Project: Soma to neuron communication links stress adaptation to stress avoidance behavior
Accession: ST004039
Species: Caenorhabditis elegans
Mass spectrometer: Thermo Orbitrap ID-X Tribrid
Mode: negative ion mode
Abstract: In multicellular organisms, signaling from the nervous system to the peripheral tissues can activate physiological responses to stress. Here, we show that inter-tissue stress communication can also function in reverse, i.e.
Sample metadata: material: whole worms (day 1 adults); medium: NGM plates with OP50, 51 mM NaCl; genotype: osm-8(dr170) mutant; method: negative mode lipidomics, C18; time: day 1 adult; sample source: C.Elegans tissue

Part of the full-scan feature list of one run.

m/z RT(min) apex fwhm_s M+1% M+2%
834.5620 15.50 7.2e4 6 - -
345.1186 15.50 5.1e4 41 - -
454.1926 15.50 4.1e4 20 - -
575.2705 15.50 3.9e4 15 - -
557.2963 15.50 3.5e4 15 - -
865.6358 15.52 1.7e5 8 59 -
944.6643 15.52 1.7e5 6 - -
838.6167 15.52 1.7e5 8 49 -
719.3137 15.52 4.2e4 52 - -
523.2756 15.52 4.1e4 17 - -
383.3163 15.52 3.5e4 17 - -
771.6349 15.55 1.5e5 6 59 -
770.5305 15.55 6.1e4 6 - -
754.5742 15.57 2.0e5 14 44 -
305.0229 15.57 5.7e4 20 - -
961.6822 15.57 4.8e4 6 - -
367.1757 15.57 3.5e4 11 - -
663.5200 15.60 1.9e5 15 39 -
818.6269 15.60 6.7e4 9 - -
523.5090 15.63 1.2e5 6 - -
764.5586 15.63 9.3e4 8 43 -
954.6395 15.63 7.7e4 11 50 -
827.5878 15.63 7.2e4 8 - -
314.0097 15.63 3.6e4 26 - -
766.5747 15.65 1.9e5 9 52 -
772.5855 15.65 1.3e5 8 42 -
848.6281 15.65 5.1e4 8 - -
317.9765 15.68 5.2e4 27 - -
299.0059 15.68 5.0e4 11 - -
470.1876 15.68 3.8e4 15 - -
800.5798 15.70 1.9e5 8 - -
313.0782 15.70 1.2e5 9 - -
775.5850 15.70 9.8e4 6 - -
625.5046 15.70 6.8e4 14 - -
452.1769 15.70 4.4e4 18 - -
802.5957 15.73 1.7e5 8 58 -
932.6372 15.73 1.0e5 6 - -
716.5095 15.73 6.9e4 6 - -
485.4568 15.75 2.0e5 6 - -
892.5643 15.75 1.5e5 8 50 -
791.5548 15.75 1.4e5 8 - -
838.3056 15.75 9.9e4 6 - -
800.3601 15.75 8.4e4 8 - -
718.5382 15.78 2.0e5 6 48 -
830.5909 15.78 6.8e4 8 - -
416.0216 15.78 5.5e4 26 - -
806.5689 15.80 2.3e5 6 63 -
657.5420 15.80 2.0e5 8 40 -
630.5228 15.80 7.6e4 8 - -
455.2646 15.80 7.1e4 56 - -
405.2489 15.80 6.2e4 21 - -
445.2802 15.80 5.7e4 35 - -
559.2756 15.80 5.6e4 110 - -
474.2858 15.80 5.2e4 34 - -
258.1426 15.80 5.1e4 40 - -
478.2374 15.80 4.9e4 12 - -
415.1604 15.80 4.7e4 47 - -
257.2120 15.80 4.3e4 44 - -
339.2171 15.80 3.8e4 18 - -
416.2003 15.80 3.7e4 9 - -
485.3112 15.80 3.7e4 12 - -
446.2472 15.80 3.6e4 23 - -
353.3057 15.83 5.0e4 58 - -
573.2911 15.83 4.8e4 44 - -
457.3166 15.83 4.5e4 43 - -
253.1806 15.83 4.4e4 24 - -
476.2576 15.83 4.2e4 26 - -
283.2557 15.83 4.0e4 29 - -
515.3221 15.83 3.8e4 24 - -
834.6211 15.85 1.9e5 8 68 -
796.5464 15.85 1.9e5 8 54 -
702.5154 15.85 1.4e5 8 - -
908.5591 15.85 5.8e4 12 - -
309.2797 15.85 5.0e4 40 - -
545.3325 15.85 4.5e4 14 - -
543.3172 15.85 4.2e4 8 - -
459.1868 15.85 4.1e4 34 - -
815.5432 15.85 4.1e4 8 - -
551.3069 15.85 4.0e4 38 - -
314.1325 15.85 3.9e4 27 - -
511.4001 15.85 3.5e4 14 - -
834.5618 15.88 1.6e5 6 49 -
782.5691 15.88 1.5e5 8 - -
849.6686 15.88 6.0e4 9 - -
388.2052 15.88 5.4e4 17 - -
409.4047 15.88 5.2e4 18 - -
561.3274 15.88 5.1e4 26 - -
415.3060 15.88 4.7e4 32 - -
321.1916 15.88 4.1e4 24 - -
261.1705 15.88 4.0e4 26 - -
517.2286 15.88 3.6e4 11 - -
689.5355 15.91 1.2e5 17 - -
427.2331 15.91 8.1e4 18 - -
369.2279 15.91 5.9e4 21 - -
376.2053 15.91 4.5e4 20 - -
499.2544 15.91 4.4e4 24 - -
411.2381 15.91 4.0e4 9 - -
295.1548 15.91 3.9e4 12 - -
513.2702 15.91 3.7e4 24 - -
875.6129 15.93 7.1e4 8 - -
437.2387 15.93 5.7e4 108 - -
297.0972 15.93 4.5e4 14 - -
281.1028 15.93 4.4e4 40 - -
469.2438 15.93 4.0e4 9 - -
543.2805 15.93 4.0e4 11 - -
689.5674 15.96 1.5e5 9 41 -
662.5491 15.96 8.3e4 6 - -
807.6144 15.96 7.4e4 6 - -
289.9981 15.96 6.1e4 41 - -
995.6643 15.96 5.9e4 8 - -
416.0215 15.96 4.7e4 49 - -
273.9785 15.96 3.9e4 9 - -
681.6030 15.98 2.3e5 8 - -
834.6343 15.98 1.1e5 6 - -
523.2755 15.98 4.3e4 21 - -
764.5588 16.01 1.2e5 6 69 -
934.6531 16.01 9.0e4 8 - -
337.2359 16.01 6.8e4 198 - -
305.0229 16.01 4.6e4 6 - -
794.5694 16.03 1.9e5 8 42 -
711.6135 16.03 9.4e4 6 - -
299.0060 16.03 4.6e4 9 - -
527.3221 16.03 3.7e4 24 - -
680.5824 16.06 9.0e4 6 - -
573.3273 16.06 4.8e4 32 - -
537.2550 16.06 4.5e4 8 - -
494.2235 16.06 4.1e4 24 - -
270.2154 16.06 4.0e4 12 - -
798.5624 16.08 2.3e5 11 46 -
335.1709 16.08 8.2e4 152 - -
577.2862 16.08 6.0e4 73 - -
455.3010 16.08 4.2e4 15 - -
565.2861 16.08 4.1e4 23 - -
467.3737 16.08 4.0e4 30 - -
436.2265 16.08 3.5e4 40 - -
906.6656 16.11 2.2e5 8 69 -
944.6115 16.11 2.1e5 6 62 -
830.6291 16.11 1.1e5 9 50 -
316.1480 16.11 9.5e4 12 - -
822.5626 16.11 9.3e4 14 - -
1068.9010 16.11 7.0e4 6 - -
519.3170 16.11 5.9e4 35 - -
270.2518 16.11 5.7e4 46 - -
563.2705 16.11 5.3e4 90 - -
507.2806 16.11 5.2e4 29 - -
563.3069 16.11 5.0e4 81 - -
452.1769 16.11 4.5e4 29 - -
498.2187 16.11 4.1e4 17 - -
409.2075 16.11 4.0e4 14 - -
814.5953 16.13 1.2e5 9 55 -
485.2750 16.13 6.1e4 40 - -
294.1790 16.13 4.8e4 38 - -
605.3176 16.13 4.6e4 41 - -
331.2124 16.13 4.5e4 49 - -
511.4000 16.13 4.2e4 11 - -
443.3009 16.13 4.1e4 30 - -
416.2003 16.13 3.8e4 27 - -
510.2185 16.13 3.7e4 11 - -
836.5771 16.16 1.2e5 9 - -
943.6713 16.16 1.2e5 11 80 -
585.3283 16.16 1.0e5 11 43 -
844.6075 16.16 8.3e4 6 - -
639.5199 16.16 6.3e4 15 - -
411.2020 16.16 5.8e4 44 - -
589.3227 16.16 5.5e4 49 - -
575.3433 16.16 5.1e4 69 - -
295.2277 16.19 5.8e4 24 - -
603.3021 16.19 4.3e4 6 - -
395.3162 16.21 4.3e4 6 - -
704.5099 16.24 1.8e5 8 - -
811.5935 16.24 1.7e5 6 - -
677.4911 16.24 1.1e5 6 - -
782.5694 16.24 1.0e5 6 72 -
305.0228 16.24 7.0e4 6 - -
435.1867 16.24 4.7e4 56 - -
299.0060 16.24 4.2e4 11 - -
436.1820 16.24 3.8e4 23 - -
949.6846 16.26 1.1e5 6 - -
816.6554 16.29 9.4e4 6 - -
852.5721 16.31 1.8e5 11 59 -
829.5586 16.31 9.8e4 8 79 -
975.6977 16.31 9.5e4 8 - -
358.1948 16.31 5.8e4 87 - -
317.9766 16.31 5.6e4 47 - -
345.1187 16.31 4.2e4 18 - -
357.2643 16.31 4.1e4 15 - -
445.1708 16.31 3.8e4 9 - -
906.5801 16.34 1.2e5 9 - -
622.5196 16.34 1.2e5 5 - -
805.5698 16.34 1.1e5 8 - -
649.5384 16.34 9.0e4 6 - -
766.5744 16.34 7.8e4 9 - -
491.2129 16.34 6.8e4 49 - -
376.1690 16.34 6.4e4 107 - -
416.2368 16.34 4.6e4 8 - -
545.3327 16.34 4.3e4 12 - -
470.1875 16.34 4.2e4 27 - -
432.9532 16.34 4.0e4 17 - -
478.2373 16.34 3.9e4 12 - -
715.5507 16.36 2.2e5 11 - -
